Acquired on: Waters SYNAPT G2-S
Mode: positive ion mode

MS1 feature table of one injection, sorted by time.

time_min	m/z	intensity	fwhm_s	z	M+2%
12.66	664.462	2.9e2	2	-	-
12.66	953.743	2.5e2	2	-	-
12.66	1188.521	2.4e2	5	-	-
12.66	767.537	2.4e2	2	-	-
12.67	354.285	3.3e2	6	-	-
12.67	937.745	3.1e2	8	-	-
12.67	955.711	2.8e2	2	-	-
12.67	299.258	2.6e2	6	-	-
12.67	595.766	2.5e2	2	-	-
12.67	301.285	5.4e2	4	-	-
12.67	512.414	3.1e2	5	-	-
12.67	400.376	2.9e2	2	-	-
12.67	327.234	2.6e2	3	-	-
12.67	614.485	2.6e2	10	-	-
12.67	399.254	5.4e2	1	-	-
12.67	1131.779	3.2e2	2	-	-
12.67	449.254	3.2e2	5	-	-
12.67	89.060	3.2e2	4	-	-
12.67	926.686	2.5e2	2	-	-
12.69	441.298	3.6e2	4	-	-
12.69	578.520	3.2e2	3	-	-
12.69	413.287	3.0e2	3	-	-
12.69	939.684	2.4e2	2	-	-
12.69	591.499	2.3e2	7	-	-
12.69	129.102	2.3e2	2	-	-
12.69	329.317	4.3e2	5	-	-
12.69	797.622	3.8e2	5	-	-
12.69	780.673	3.3e2	7	-	-
12.69	400.381	3.2e2	4	-	-
12.69	151.040	3.2e2	8	-	-
12.69	819.641	2.8e2	7	-	-
12.69	579.531	4.6e2	3	1	-
12.69	124.088	4.4e2	7	-	-
12.69	631.621	4.0e2	2	-	-
12.70	927.729	4.6e2	13	-	-
12.70	928.695	3.9e2	3	-	-
12.70	601.520	2.8e2	4	-	-
12.70	591.431	2.7e2	2	-	-
12.70	768.660	2.5e2	2	-	-
12.70	687.550	2.3e2	2	-	-
12.70	350.255	4.9e2	3	-	-
12.70	912.732	4.4e2	8	-	-
12.70	678.474	3.8e2	2	-	-
12.70	547.401	3.8e2	1	-	-
12.70	813.602	3.2e2	1	-	-
12.70	397.293	2.8e2	9	-	-
12.70	827.635	2.5e2	2	-	-
12.70	383.312	2.4e2	2	-	-
12.70	617.513	2.4e2	4	-	-
12.71	301.140	3.9e2	11	-	-
12.71	801.585	2.7e2	2	-	-
12.71	603.528	2.7e2	2	-	-
12.71	482.410	2.4e2	2	-	-
12.71	577.511	3.3e2	4	-	-
12.71	268.261	2.5e2	3	-	-
12.71	551.505	2.4e2	2	-	-
12.71	926.709	2.3e2	1	-	-
12.71	771.609	5.1e2	6	-	-
12.71	954.731	3.7e2	3	-	-
12.71	812.543	3.2e2	2	-	-
12.71	783.578	2.9e2	6	-	-
12.71	1157.802	2.5e2	19	-	-
12.71	642.514	2.5e2	10	-	-
12.71	828.599	2.3e2	2	-	-
12.72	413.290	4.2e2	2	-	-
12.72	369.298	3.7e2	8	-	-
12.72	458.350	3.6e2	2	-	-
12.72	467.300	3.5e2	5	-	-
12.72	503.375	3.0e2	7	-	-
12.72	417.337	2.7e2	4	-	-
12.72	598.492	2.5e2	4	-	-
12.72	721.503	2.4e2	2	-	-
12.72	502.375	5.3e2	4	-	-
12.72	467.374	4.8e2	9	-	-
12.72	284.297	4.1e2	2	-	-
12.72	228.233	3.7e2	8	-	-
12.72	635.456	3.5e2	2	-	-
12.72	407.339	3.1e2	7	-	-
12.72	325.270	2.7e2	4	-	-
12.72	815.556	2.7e2	4	-	-
12.72	787.574	2.7e2	4	-	-
12.72	403.361	2.5e2	3	-	-
12.72	595.370	2.2e2	2	-	-
12.72	384.335	5.2e2	3	-	-
12.72	473.404	4.2e2	2	-	-
12.72	578.527	3.5e2	1	-	-
12.72	507.311	3.0e2	3	-	-
12.72	795.619	2.5e2	2	-	-
12.72	685.555	2.4e2	2	-	-
12.73	618.623	5.0e2	2	1	-
12.73	1132.792	4.7e2	5	-	-
12.73	623.300	3.5e2	4	-	-
12.73	351.253	2.4e2	1	-	-
12.73	590.421	4.9e2	2	-	-
12.73	790.574	4.3e2	2	-	-
12.73	367.336	3.2e2	4	-	-
12.73	341.094	3.2e2	10	-	-
12.74	885.717	3.9e2	8	-	-
12.74	589.483	3.8e2	2	-	-
12.74	519.404	2.4e2	2	-	-
12.74	133.086	2.3e2	3	-	-
12.74	551.334	4.9e2	4	-	-
12.74	393.310	4.6e2	5	-	-
12.74	468.384	4.6e2	3	-	-
12.74	290.088	3.1e2	2	-	-
12.74	772.613	2.6e2	12	-	-
12.74	170.129	3.9e2	8	-	-
12.74	959.703	2.5e2	3	-	-
12.75	623.291	3.2e2	3	-	-
12.75	615.494	3.1e2	5	-	-
12.75	515.264	2.7e2	8	-	-
12.75	517.374	2.3e2	3	-	-
12.75	343.298	3.5e2	3	-	-
12.75	171.149	3.2e2	9	-	-
12.75	957.684	2.7e2	7	-	-
12.75	327.236	2.6e2	3	-	-
12.75	474.403	2.4e2	11	-	-
12.75	414.327	2.4e2	5	-	-
12.76	597.327	4.5e2	2	-	-
12.76	281.247	3.1e2	4	-	-
12.76	575.503	4.3e2	10	-	-
12.76	885.725	2.8e2	2	-	-
12.76	813.589	2.6e2	5	-	-
12.77	400.378	4.7e2	9	-	-
12.77	392.346	3.6e2	6	-	-
12.77	195.123	3.6e2	2	-	-
12.77	945.795	3.3e2	2	-	-
12.77	329.314	2.8e2	5	-	-
12.77	784.578	2.8e2	3	-	-
12.77	512.414	2.5e2	2	-	-
12.77	419.278	2.3e2	5	-	-
12.77	526.434	3.2e2	2	-	-
12.77	926.693	2.8e2	5	1	-
12.77	614.448	2.7e2	11	-	-
12.77	632.629	2.5e2	12	-	-
12.77	930.730	5.1e2	5	-	-
12.77	618.615	4.7e2	5	-	-
12.77	227.200	3.2e2	2	-	-
12.77	331.224	3.1e2	3	-	-
12.77	945.726	2.7e2	2	-	-
12.77	551.501	2.6e2	6	-	-
12.77	944.718	2.5e2	4	-	-
12.77	790.586	2.5e2	1	-	-
12.77	686.541	2.5e2	3	-	-
12.78	282.280	3.6e2	5	-	-
12.78	551.340	3.5e2	1	-	-
12.78	580.537	2.7e2	6	-	-
12.78	443.336	2.4e2	2	-	-
12.78	843.599	2.3e2	4	-	-
12.78	929.707	4.4e2	7	1	-
12.78	580.325	3.6e2	4	-	-
12.78	408.368	3.3e2	5	-	-
12.78	658.478	2.8e2	3	-	-
12.79	399.252	4.5e2	2	-	-
12.79	441.296	3.6e2	7	-	-
12.79	955.707	2.8e2	6	-	-
12.79	953.748	4.2e2	2	-	-
12.79	762.424	2.4e2	1	-	-
12.79	589.480	2.3e2	6	-	-
12.79	531.236	5.3e2	7	-	-
12.79	551.331	4.1e2	3	-	-
12.79	1188.520	4.0e2	3	-	-
12.79	829.585	2.9e2	2	-	-
12.79	827.633	2.9e2	3	-	-
12.79	945.714	2.8e2	2	-	-
12.79	601.305	2.6e2	7	-	-
12.79	415.322	2.3e2	3	-	-
12.80	388.394	3.8e2	3	-	-
12.80	598.487	3.7e2	3	-	-
12.80	787.572	3.6e2	5	-	-
12.80	589.487	3.0e2	6	-	-
12.80	810.561	2.4e2	8	-	-
12.81	343.296	4.0e2	1	-	-
12.81	591.495	2.8e2	4	-	-
12.81	151.040	2.7e2	3	-	-
12.81	595.266	4.5e2	5	-	-
12.81	630.629	3.9e2	2	-	-
12.81	853.646	3.3e2	2	-	-
12.81	886.716	4.4e2	2	-	-
12.81	925.688	4.2e2	11	-	-
12.81	590.422	3.4e2	2	-	-
12.81	627.535	2.8e2	1	-	-
12.81	375.252	2.6e2	9	-	-
12.82	936.737	2.8e2	2	-	-
12.82	383.308	2.7e2	5	-	-
12.82	473.326	2.5e2	1	-	-
12.82	946.716	2.5e2	4	-	-
12.82	942.719	4.2e2	4	1	-
12.82	546.402	3.9e2	4	-	-
12.82	790.573	3.9e2	4	-	-
12.82	766.536	2.8e2	7	-	-
12.82	393.299	2.5e2	2	-	-
12.82	721.502	2.4e2	2	-	-
12.82	702.497	2.3e2	2	-	-
12.83	631.559	4.8e2	1	-	-
12.83	313.274	3.2e2	4	-	-
12.83	601.520	2.7e2	3	-	-
12.83	799.572	2.7e2	5	-	-
12.83	761.582	2.5e2	1	-	-
12.83	335.124	2.3e2	4	-	-
12.83	829.575	2.3e2	1	-	-
12.83	925.709	5.3e2	4	-	-
12.83	452.395	5.2e2	6	-	-
12.83	767.650	4.2e2	5	-	-
12.83	644.496	4.2e2	5	-	-
12.83	483.366	3.2e2	3	-	-
12.83	615.496	3.2e2	8	-	-
12.83	138.055	2.8e2	8	-	-
12.83	425.217	2.6e2	7	-	-
12.83	192.159	2.4e2	5	-	-
12.83	381.251	4.4e2	5	-	-
12.83	595.361	3.6e2	6	-	-
12.83	703.547	3.2e2	3	-	-
12.83	901.708	2.5e2	6	-	-
12.83	798.632	2.4e2	7	-	-
12.84	730.931	4.4e2	4	-	-
12.84	955.724	3.2e2	6	-	-
12.84	279.231	3.1e2	6	-	-
12.84	1157.803	3.0e2	7	-	-
12.84	843.597	2.8e2	4	-	-
12.84	947.795	2.5e2	4	-	-
12.84	1034.374	2.2e2	3	-	-
12.84	393.311	2.7e2	4	-	-
12.84	766.527	2.4e2	10	-	-
12.84	195.125	2.4e2	5	-	-
12.87	819.650	4.8e2	3	-	-
12.87	286.341	3.9e2	4	-	-
12.87	768.658	3.0e2	8	-	-
12.87	655.564	2.8e2	10	-	-
12.87	973.702	2.7e2	4	-	-
12.87	95.086	2.4e2	4	-	-
12.88	614.485	4.1e2	14	-	-
12.88	883.697	3.4e2	8	-	-
12.88	827.602	3.2e2	5	-	-
12.88	632.569	3.1e2	15	-	-
12.88	465.356	2.8e2	5	-	-
12.88	162.063	2.8e2	4	-	-
12.88	953.746	2.7e2	5	-	-
12.88	820.602	2.3e2	5	-	-
12.89	808.665	2.8e2	4	-	-
12.89	501.372	3.7e2	2	-	-
12.89	479.393	3.5e2	4	-	-
12.89	556.442	3.2e2	8	-	-
12.89	351.255	3.1e2	9	-	-
12.89	686.551	3.1e2	8	-	-
12.89	171.149	2.8e2	2	-	-
12.89	369.125	2.6e2	4	-	-
12.89	579.532	5.2e2	5	1	-
12.89	771.605	4.8e2	8	-	-
12.89	941.713	4.2e2	4	-	-
12.89	843.586	3.4e2	1	-	-
12.89	761.594	3.2e2	5	-	-
12.89	139.124	2.9e2	5	-	-
12.89	554.465	2.8e2	7	-	-
12.89	393.305	2.8e2	2	-	-
12.89	227.128	2.5e2	2	-	-
12.89	642.515	2.3e2	1	-	-
12.90	771.615	5.2e2	5	-	-
12.90	407.336	3.9e2	4	-	-
12.90	663.451	3.6e2	6	-	-
12.90	685.553	3.5e2	11	-	-
12.90	465.350	3.3e2	2	-	-
12.90	804.599	2.9e2	6	-	-
12.90	284.266	2.5e2	2	-	-
12.90	531.237	2.4e2	4	-	-
12.90	645.496	2.3e2	2	-	-
12.90	603.317	5.1e2	5	-	-
12.90	501.376	3.8e2	10	-	-
12.90	769.542	3.3e2	3	-	-
12.90	549.491	2.8e2	2	-	-
12.90	731.936	2.8e2	4	-	-
12.90	397.293	2.3e2	2	-	-
12.91	954.728	5.4e2	9	-	-
12.91	787.602	5.2e2	1	-	-
12.91	324.326	3.8e2	2	-	-
12.91	595.264	3.6e2	5	-	-
12.91	519.407	3.4e2	3	-	-
12.91	133.086	2.7e2	8	-	-
12.91	497.424	2.3e2	3	-	-
12.91	329.316	3.2e2	7	-	-
12.91	702.535	3.2e2	3	-	-
12.91	945.719	3.1e2	1	-	-
12.91	617.512	2.9e2	6	-	-
12.91	785.561	2.8e2	2	-	-
12.91	768.666	2.7e2	3	-	-
12.91	367.332	2.4e2	2	-	-
12.91	953.718	2.4e2	2	-	-
12.91	722.505	4.8e2	2	-	-
12.91	941.700	4.1e2	6	-	-
12.91	910.717	3.8e2	13	-	-
12.91	441.324	3.8e2	7	-	-
12.91	313.273	3.4e2	3	-	-
12.91	399.325	3.3e2	10	-	-
12.91	657.579	3.2e2	3	-	-
12.91	599.502	3.1e2	6	-	-
12.91	801.583	2.9e2	11	-	-
12.91	639.387	2.7e2	6	-	-
12.91	930.722	2.7e2	4	-	-
12.91	899.693	2.6e2	3	-	-
12.91	629.550	2.6e2	4	-	-
12.91	413.290	2.5e2	3	-	-
12.91	341.306	2.4e2	2	-	-
12.91	227.201	2.3e2	2	-	-
12.92	591.498	4.2e2	5	-	-
12.92	1132.792	3.9e2	3	-	-
12.92	769.593	3.6e2	2	-	-
12.92	910.728	3.5e2	6	-	-
12.92	611.350	3.1e2	3	-	-
12.92	286.336	3.1e2	4	-	-
12.92	570.459	2.7e2	6	-	-
12.92	927.691	2.7e2	2	-	-
12.92	647.341	4.8e2	5	-	-
12.92	945.784	4.5e2	2	-	-
12.92	813.592	3.8e2	2	-	-
12.92	601.517	2.5e2	4	-	-
12.93	449.372	3.4e2	5	-	-
12.93	788.591	3.4e2	4	-	-
12.93	864.527	2.8e2	6	-	-
12.93	465.353	4.9e2	1	-	-
12.93	556.438	4.1e2	6	-	-
12.93	799.563	3.6e2	5	-	-
12.93	935.732	3.0e2	8	-	-
12.93	559.291	2.4e2	3	-	-
12.94	942.706	4.9e2	3	-	-
12.94	363.311	4.1e2	4	-	-
12.94	780.668	4.0e2	5	-	-
12.94	575.507	3.7e2	4	-	-
12.94	503.378	2.8e2	2	-	-
12.94	813.546	2.5e2	3	-	-
12.94	367.336	4.2e2	1	-	-
12.94	884.701	3.1e2	4	-	-
12.94	777.476	3.0e2	3	-	-
12.94	393.300	2.7e2	1	-	-
12.94	282.282	2.7e2	2	-	-
12.94	385.240	2.4e2	3	-	-
12.95	791.563	4.4e2	3	-	-
12.95	953.731	3.5e2	6	-	-
12.95	427.389	3.3e2	9	-	-
12.95	732.447	3.2e2	5	-	-
12.95	820.500	2.8e2	4	-	-
12.95	787.606	2.7e2	3	-	-
12.95	887.556	2.6e2	4	-	-
12.95	483.368	2.5e2	3	-	-
12.95	658.511	2.4e2	3	-	-
12.95	955.751	2.4e2	8	-	-
12.95	967.719	3.6e2	5	-	-
12.95	171.151	3.5e2	6	-	-
12.95	783.579	3.1e2	2	-	-
12.95	930.759	3.1e2	4	-	-
12.95	943.701	4.4e2	2	-	-
12.95	341.093	3.7e2	9	-	-
12.95	939.682	3.0e2	4	1	-
12.95	733.454	2.9e2	3	-	-
12.95	945.720	2.6e2	1	-	-
12.96	937.750	4.6e2	3	1	-
12.96	170.130	3.5e2	8	-	-
12.96	951.720	3.1e2	4	-	-
12.96	474.401	3.0e2	3	-	-
12.96	282.278	2.7e2	2	-	-
12.96	304.301	2.3e2	4	-	-
12.96	787.578	4.7e2	3	-	-
12.96	468.385	4.2e2	8	-	-
12.96	393.306	3.9e2	2	-	-
12.96	731.438	3.0e2	2	-	-
12.96	785.586	2.6e2	5	-	-
12.96	326.379	2.3e2	2	-	-
12.96	910.712	5.3e2	2	-	-
12.96	578.522	5.0e2	5	-	-
12.96	925.709	5.0e2	5	-	-
12.96	761.596	5.0e2	3	-	-
12.96	942.720	4.4e2	2	-	-
12.96	883.702	3.8e2	2	-	-
12.96	598.336	3.4e2	3	-	-
12.96	931.740	2.7e2	3	-	-
12.97	925.685	5.3e2	5	-	-
12.97	372.348	5.1e2	15	-	-
12.97	745.597	3.5e2	2	-	-
12.97	732.541	3.4e2	5	-	-
12.97	688.424	2.9e2	3	-	-
12.97	969.729	2.6e2	6	-	-
12.97	627.534	2.5e2	5	-	-
12.97	617.516	2.3e2	4	-	-
12.98	732.550	3.7e2	3	-	-
12.98	615.490	3.0e2	1	-	-
12.98	819.641	2.8e2	6	-	-
12.98	914.741	2.6e2	4	-	-
12.98	943.718	5.5e2	3	-	-
12.98	512.416	5.2e2	5	-	-
12.98	468.390	5.1e2	3	-	-
12.98	341.303	3.0e2	3	-	-
12.98	768.658	2.6e2	2	-	-
12.98	855.599	2.3e2	3	-	-
12.98	644.500	4.2e2	4	-	-
12.98	503.375	3.8e2	3	-	-
12.98	579.328	3.2e2	2	-	-
12.98	945.791	2.6e2	1	-	-
12.98	926.720	2.6e2	4	-	-
12.98	946.715	2.5e2	4	-	-
12.99	441.320	4.8e2	14	-	-
12.99	927.699	4.7e2	3	-	-
